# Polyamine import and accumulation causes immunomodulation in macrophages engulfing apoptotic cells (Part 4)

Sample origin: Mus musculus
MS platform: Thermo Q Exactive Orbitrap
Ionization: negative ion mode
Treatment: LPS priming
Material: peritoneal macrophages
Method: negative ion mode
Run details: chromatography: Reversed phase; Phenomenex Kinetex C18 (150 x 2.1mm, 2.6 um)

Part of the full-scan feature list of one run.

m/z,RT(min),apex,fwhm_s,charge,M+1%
171.041,3.09,1.6e4,8,-,-
201.052,3.09,1.5e4,10,-,-
257.115,3.09,1.5e4,6,-,-
122.046,3.09,1.2e4,3,-,-
187.098,3.09,1.3e4,4,-,-
162.049,3.10,1.8e4,30,-,-
82.003,3.10,1.3e4,3,-,-
276.100,3.11,1.9e4,16,-,-
94.924,3.11,1.4e4,7,-,-
268.095,3.12,2.2e4,54,-,-
192.052,3.12,2.0e4,46,-,-
110.998,3.12,1.4e4,9,-,-
176.082,3.12,1.3e4,3,-,-
185.057,3.12,4.3e4,53,-,-
116.923,3.12,3.6e4,4,-,-
148.025,3.12,1.9e4,55,-,-
153.040,3.12,1.8e4,17,-,-
174.886,3.12,1.7e4,9,-,-
202.109,3.12,1.6e4,3,-,-
170.010,3.12,1.5e4,2,-,-
362.285,3.12,1.4e4,5,-,-
160.038,3.12,1.3e4,5,-,-
147.055,3.12,1.3e4,3,-,-
92.013,3.13,2.7e4,53,-,-
150.041,3.13,1.5e4,18,-,-
143.106,3.13,1.4e4,9,-,-
116.931,3.15,3.0e4,10,-,-
183.041,3.15,2.8e4,37,-,-
417.322,3.15,1.9e4,2,-,-
107.039,3.16,4.2e4,27,-,-
106.053,3.16,1.7e4,3,-,-
156.019,3.16,1.3e4,3,-,-
122.023,3.16,1.6e4,5,-,-
269.248,3.17,7.5e4,2,1,18
195.067,3.17,1.4e4,12,-,-
147.006,3.17,1.1e4,4,-,-
96.027,3.17,1.4e4,4,-,-
114.029,3.17,1.3e4,2,-,-
127.000,3.18,1.9e4,27,-,-
270.110,3.18,1.9e4,16,-,-
130.049,3.18,1.8e4,12,-,-
174.049,3.18,1.8e4,4,-,-
68.994,3.18,1.7e4,14,-,-
241.120,3.19,1.8e4,7,-,-
192.088,3.19,1.1e4,4,-,-
116.923,3.20,5.0e4,3,-,-
142.024,3.20,2.6e4,3,-,-
267.111,3.20,1.9e4,8,-,-
185.070,3.20,1.6e4,5,-,-
106.030,3.20,1.5e4,7,-,-
154.040,3.20,1.5e4,2,-,-
135.062,3.20,1.4e4,4,-,-
215.057,3.20,1.1e4,3,-,-
98.011,3.21,9.1e4,52,-,-
230.068,3.21,2.5e4,58,-,-
214.109,3.21,1.8e4,9,-,-
159.041,3.21,1.7e4,16,-,-
222.078,3.21,1.4e4,4,-,-
202.109,3.21,1.3e4,2,-,-
134.011,3.21,1.2e4,3,-,-
173.057,3.21,4.8e4,64,-,-
144.043,3.21,4.7e4,25,-,-
248.973,3.21,2.3e4,2,-,-
159.999,3.21,1.9e4,14,-,-
185.065,3.21,1.8e4,25,-,-
146.054,3.22,1.3e5,82,-,-
164.056,3.22,4.1e4,88,-,-
150.049,3.22,1.8e4,7,-,-
193.036,3.22,1.7e4,8,-,-
208.062,3.22,1.5e4,10,-,-
212.068,3.22,2.4e4,53,-,-
145.027,3.22,2.3e4,46,-,-
69.016,3.22,1.7e4,42,-,-
76.986,3.23,4.2e4,56,-,-
94.924,3.23,1.5e4,4,-,-
109.058,3.23,1.3e4,12,-,-
125.993,3.24,3.6e4,43,-,-
137.009,3.24,3.1e4,43,-,-
125.009,3.24,2.5e4,33,-,-
214.084,3.24,1.9e4,7,-,-
147.042,3.24,1.4e4,11,-,-
178.036,3.24,1.2e4,4,-,-
148.038,3.24,1.2e4,3,-,-
148.001,3.24,1.4e4,4,-,-
144.043,3.25,5.2e4,10,-,-
144.030,3.25,3.6e4,46,-,-
139.025,3.25,2.9e4,32,-,-
187.025,3.25,2.8e4,44,-,-
205.965,3.25,1.6e4,8,-,-
253.103,3.25,1.3e4,3,-,-
106.050,3.25,2.5e4,18,-,-
281.248,3.25,2.0e4,2,-,-
99.007,3.25,1.5e4,6,-,-
176.065,3.25,1.4e4,7,-,-
265.095,3.25,1.4e4,4,-,-
119.007,3.26,2.9e4,35,-,-
131.011,3.27,6.3e4,43,-,-
117.008,3.27,3.8e4,43,-,-
116.931,3.27,3.0e4,7,-,-
168.040,3.27,1.7e4,64,-,-
519.389,3.27,1.3e4,2,-,-
155.035,3.27,1.4e5,55,-,-
149.009,3.27,4.4e4,46,-,-
213.052,3.27,2.2e4,33,-,-
105.032,3.28,2.9e4,41,-,-
97.027,3.28,2.2e4,14,-,-
170.010,3.28,1.8e4,10,-,-
305.126,3.29,2.6e4,50,-,-
87.044,3.29,1.9e4,20,-,-
167.056,3.29,1.9e4,11,-,-
124.003,3.29,1.6e4,17,-,-
217.072,3.29,1.6e4,9,-,-
154.027,3.29,1.5e4,3,-,-
123.030,3.30,1.6e5,55,-,-
173.046,3.30,1.5e5,85,-,-
225.089,3.30,1.5e5,89,-,-
146.046,3.30,1.4e5,63,-,-
133.014,3.30,1.4e5,49,-,-
188.057,3.30,1.2e5,86,-,-
182.046,3.30,7.4e4,54,-,-
174.041,3.30,7.3e4,55,-,-
156.030,3.30,5.8e4,41,-,-
156.055,3.30,5.8e4,92,-,-
121.058,3.30,5.7e4,91,-,-
238.084,3.30,5.3e4,58,-,-
128.011,3.30,4.4e4,34,-,-
140.024,3.30,3.7e4,40,-,-
279.111,3.30,3.5e4,45,-,-
174.030,3.30,2.9e4,41,-,-
166.015,3.30,2.6e4,15,-,-
239.068,3.30,2.0e4,49,-,-
100.014,3.30,7.2e4,48,-,-
237.089,3.30,7.0e4,82,-,-
149.993,3.30,5.6e4,48,-,-
183.030,3.30,3.1e4,25,-,-
202.036,3.30,2.5e4,49,-,-
293.126,3.30,2.1e4,49,-,-
111.038,3.30,1.6e4,3,-,-
148.061,3.31,1.5e5,86,-,-
184.062,3.31,1.5e5,85,-,-
89.013,3.31,1.3e5,54,-,-
223.073,3.31,5.4e4,58,-,-
180.040,3.31,5.1e4,53,-,-
132.030,3.31,4.8e4,53,-,-
243.099,3.31,3.9e4,87,-,-
168.030,3.31,3.4e4,40,-,-
153.029,3.31,3.3e4,31,-,-
154.024,3.31,2.9e4,42,-,-
167.020,3.31,2.9e4,44,-,-
216.052,3.31,2.6e4,47,-,-
255.099,3.31,2.5e4,64,-,-
209.057,3.31,2.5e4,35,-,-
144.065,3.31,2.3e4,33,-,-
159.938,3.31,2.2e4,34,-,-
253.084,3.31,2.0e4,63,-,-
253.095,3.31,1.9e4,56,-,-
162.049,3.31,1.9e4,16,-,-
195.066,3.31,1.6e4,4,-,-
196.062,3.32,8.4e4,64,-,-
166.025,3.32,3.1e4,53,-,-
278.115,3.32,2.4e4,41,-,-
222.078,3.32,1.7e4,4,-,-
276.100,3.32,1.6e4,4,-,-
174.886,3.32,1.5e4,5,-,-
205.965,3.32,1.3e4,1,-,-
198.041,3.32,3.6e4,41,-,-
96.027,3.32,1.6e4,4,-,-
170.046,3.33,1.1e5,58,-,-
211.073,3.33,1.0e5,70,-,-
123.038,3.33,5.0e4,71,-,-
241.084,3.33,4.2e4,83,-,-
227.068,3.33,3.4e4,56,-,-
208.062,3.33,2.4e4,10,-,-
92.927,3.33,2.1e4,29,-,-
124.039,3.33,1.9e4,48,-,-
197.046,3.33,1.9e4,34,-,-
366.267,3.33,1.7e4,7,-,-
156.065,3.33,1.7e4,13,-,-
124.026,3.33,3.2e4,38,-,-
150.049,3.33,1.7e4,4,-,-
151.014,3.35,3.3e4,50,-,-
106.051,3.35,2.8e4,9,-,-
70.011,3.35,2.2e4,38,-,-
137.045,3.35,9.4e4,86,-,-
171.030,3.35,6.0e4,47,-,-
168.040,3.35,1.6e4,5,-,-
175.098,3.35,1.4e4,2,-,-
194.046,3.35,1.4e4,2,-,-
187.073,3.36,9.6e4,88,-,-
162.030,3.36,6.7e4,56,-,-
162.041,3.36,5.5e4,55,-,-
173.065,3.36,4.8e4,54,-,-
108.046,3.36,3.8e4,5,-,-
176.045,3.36,3.4e4,65,-,-
129.032,3.36,3.1e4,41,-,-
199.062,3.36,2.9e4,42,-,-
176.093,3.36,2.9e4,91,-,-
189.088,3.36,2.5e4,56,-,-
249.089,3.36,2.2e4,8,-,-
165.004,3.36,2.1e4,37,-,-
110.998,3.36,1.7e4,19,-,-
226.084,3.36,5.4e4,56,-,-
212.057,3.36,3.0e4,35,-,-
133.027,3.36,2.9e4,42,-,-
118.023,3.36,2.6e4,52,-,-
137.022,3.36,2.5e4,39,-,-
135.042,3.36,2.2e4,60,-,-
201.052,3.36,2.1e4,7,-,-
136.033,3.36,1.5e4,2,-,-
114.029,3.36,1.4e4,5,-,-
157.014,3.37,6.6e4,40,-,-
133.003,3.37,3.3e4,43,-,-
106.029,3.37,2.1e4,3,-,-
122.030,3.37,1.8e4,13,-,-
154.040,3.37,1.6e4,8,-,-
199.025,3.37,1.4e4,4,-,-
178.036,3.37,1.4e4,6,-,-
124.058,3.37,1.3e4,4,-,-
184.025,3.38,2.8e4,40,-,-
251.104,3.38,2.3e4,51,-,-
252.100,3.38,1.0e5,58,-,-
160.033,3.38,1.7e4,43,-,-
135.062,3.38,1.1e4,3,-,-
85.028,3.39,2.0e4,7,-,-
115.013,3.40,1.5e5,55,-,-
109.014,3.40,3.2e4,42,-,-
146.009,3.40,1.6e4,9,-,-
97.027,3.40,1.6e4,3,-,-
96.044,3.40,1.5e4,5,-,-
160.038,3.40,1.4e4,7,-,-
136.998,3.40,4.2e4,46,-,-
214.109,3.40,1.9e4,6,-,-
130.049,3.40,1.5e4,8,-,-
205.965,3.40,1.5e4,4,-,-
158.058,3.40,1.4e4,3,-,-
187.098,3.40,1.2e4,3,-,-
224.068,3.41,2.1e4,35,-,-
218.104,3.41,1.8e4,20,-,-
132.032,3.41,1.6e4,5,-,-
91.012,3.41,3.6e4,49,-,-
99.007,3.41,1.6e4,4,-,-
129.044,3.41,1.5e4,3,-,-
79.016,3.42,8.5e4,49,-,-
99.006,3.42,3.1e4,42,-,-
133.022,3.42,2.1e4,36,-,-
162.053,3.42,2.1e4,81,-,-
265.147,3.42,1.7e4,1,-,-
159.041,3.42,1.5e4,8,-,-
171.041,3.42,1.5e4,3,-,-
242.115,3.42,1.3e4,2,-,-
123.006,3.43,3.0e4,40,-,-
100.022,3.43,2.7e4,47,-,-
80.024,3.43,1.5e5,92,-,-
165.041,3.43,6.5e4,59,-,-
158.054,3.43,5.3e4,56,-,-
228.099,3.43,4.4e4,86,-,-
215.104,3.43,3.1e4,88,-,-
172.050,3.43,2.8e4,66,-,-
178.025,3.43,1.9e4,36,-,-
122.023,3.43,1.6e4,5,-,-
96.027,3.44,1.4e4,5,-,-
129.019,3.44,2.7e4,43,-,-
150.030,3.45,1.4e5,64,-,-
613.559,3.45,1.3e5,3,1,46
160.062,3.45,1.1e5,91,-,-
202.072,3.45,8.5e4,90,-,-
201.088,3.45,7.4e4,85,-,-
204.088,3.45,4.7e4,91,-,-
215.068,3.45,4.1e4,45,-,-
266.116,3.45,4.0e4,62,-,-
118.014,3.45,2.7e4,33,-,-
250.084,3.45,2.5e4,36,-,-
190.061,3.45,2.1e4,8,-,-
153.040,3.45,2.0e4,30,-,-
402.312,3.45,1.7e4,2,-,-
135.062,3.45,1.2e4,3,-,-
567.535,3.46,1.4e5,2,1,45
198.077,3.46,1.3e5,91,-,-
199.073,3.46,8.9e4,85,-,-
329.269,3.46,8.7e4,3,1,19
187.061,3.46,7.2e4,91,-,-
379.252,3.46,6.9e4,4,1,22
200.057,3.46,6.5e4,85,-,-
227.104,3.46,5.4e4,64,-,-
140.009,3.46,4.9e4,48,-,-
239.104,3.46,4.4e4,87,-,-
197.057,3.46,4.4e4,56,-,-
116.923,3.46,3.9e4,6,-,-
319.240,3.46,3.4e4,3,-,-
81.008,3.46,2.8e4,49,-,-
314.246,3.46,2.3e4,3,-,-
235.073,3.46,1.8e4,7,-,-
70.816,3.46,1.8e4,2,-,-
68.994,3.46,1.8e4,7,-,-
112.026,3.46,1.4e4,2,-,-
124.003,3.46,1.4e4,3,-,-
219.088,3.46,1.3e4,3,-,-
151.025,3.46,5.3e4,48,-,-
116.923,3.46,4.0e4,11,-,-
117.027,3.46,3.7e4,55,-,-
149.034,3.46,3.1e4,57,-,-
206.067,3.46,2.7e4,51,-,-
509.361,3.46,2.3e4,23,-,-
254.115,3.46,2.3e4,50,-,-
154.040,3.46,1.9e4,4,-,-
214.109,3.46,1.7e4,8,-,-
248.973,3.46,1.4e4,7,-,-
176.057,3.47,6.0e4,88,-,-
203.068,3.47,2.3e4,86,-,-
96.031,3.48,6.9e4,41,-,-
165.985,3.48,3.2e4,38,-,-
265.147,3.48,1.7e4,3,-,-
87.044,3.48,1.5e4,3,-,-
81.003,3.49,2.2e4,35,-,-
122.030,3.49,1.6e4,3,-,-
122.046,3.50,1.4e4,6,-,-
169.051,3.51,7.9e4,85,-,-
185.046,3.51,4.5e4,51,-,-
187.081,3.51,3.3e4,86,-,-
108.046,3.51,3.2e4,3,-,-
291.111,3.51,2.0e4,30,-,-
257.115,3.51,1.8e4,19,-,-
147.006,3.51,1.7e4,7,-,-
124.058,3.51,1.5e4,3,-,-
153.991,3.51,1.3e4,2,-,-
155.045,3.51,1.3e4,3,-,-
158.058,3.51,1.2e4,3,-,-
85.998,3.51,2.1e4,54,-,-
214.092,3.52,2.9e4,41,-,-
226.073,3.52,2.2e4,86,-,-
256.095,3.52,1.8e4,14,-,-
376.296,3.52,2.1e4,10,-,-
105.008,3.53,4.2e4,32,-,-
139.014,3.53,3.8e4,51,-,-
204.052,3.53,2.8e4,47,-,-
122.023,3.53,1.9e4,7,-,-
87.044,3.53,1.6e4,7,-,-
265.095,3.53,1.6e4,11,-,-
178.036,3.53,1.4e4,3,-,-
201.041,3.54,2.2e4,40,-,-
208.062,3.54,1.7e4,5,-,-
199.081,3.54,1.7e4,15,-,-
146.010,3.54,1.6e4,3,-,-
144.019,3.54,1.6e5,46,-,-
136.014,3.54,1.4e5,51,-,-
121.003,3.54,1.4e5,43,-,-
135.019,3.54,1.3e5,54,-,-
99.990,3.54,1.2e5,48,-,-
124.998,3.54,9.1e4,49,-,-
163.025,3.54,9.0e4,49,-,-
107.995,3.54,8.6e4,40,-,-
158.035,3.54,8.2e4,51,-,-
148.014,3.54,7.7e4,43,-,-
114.008,3.54,7.3e4,41,-,-
177.041,3.54,6.4e4,60,-,-
160.014,3.54,6.2e4,41,-,-
142.015,3.54,5.8e4,41,-,-
144.043,3.54,5.2e4,20,-,-
145.998,3.54,4.7e4,43,-,-
161.009,3.54,4.7e4,43,-,-
132.006,3.54,4.0e4,15,-,-
128.024,3.54,3.5e4,44,-,-
181.051,3.54,3.3e4,38,-,-
122.011,3.54,3.0e4,14,-,-
213.052,3.54,2.5e4,16,-,-
173.009,3.54,2.3e4,41,-,-
192.052,3.54,2.1e4,7,-,-
179.020,3.54,2.0e4,42,-,-
239.068,3.54,1.9e4,18,-,-
220.083,3.54,1.3e4,3,-,-
109.998,3.55,1.3e5,50,-,-
102.008,3.55,1.1e5,45,-,-
175.025,3.55,6.2e4,37,-,-
137.993,3.55,4.9e4,44,-,-
96.019,3.55,4.4e4,53,-,-
189.041,3.55,4.3e4,54,-,-
264.100,3.55,3.6e4,64,-,-
185.065,3.55,1.7e4,5,-,-
162.049,3.55,1.6e4,7,-,-
183.067,3.56,5.6e4,94,-,-
186.041,3.56,5.6e4,50,-,-
116.923,3.56,4.2e4,5,-,-
146.022,3.56,2.4e4,41,-,-
131.024,3.56,1.9e4,38,-,-
190.061,3.56,1.6e4,4,-,-
189.052,3.56,1.4e4,3,-,-
101.982,3.56,8.4e4,43,-,-
82.016,3.56,6.5e4,49,-,-
92.010,3.56,4.5e4,41,-,-
157.122,3.56,1.4e4,3,-,-
119.047,3.57,1.1e5,53,-,-
103.016,3.57,7.6e4,47,-,-
93.019,3.57,5.6e4,55,-,-
240.100,3.57,3.7e4,63,-,-
77.013,3.57,3.6e4,50,-,-
159.999,3.57,2.4e4,27,-,-
201.052,3.57,1.8e4,11,-,-
150.049,3.57,1.3e4,7,-,-
282.110,3.57,1.8e4,79,-,-
123.979,3.57,1.6e4,4,-,-
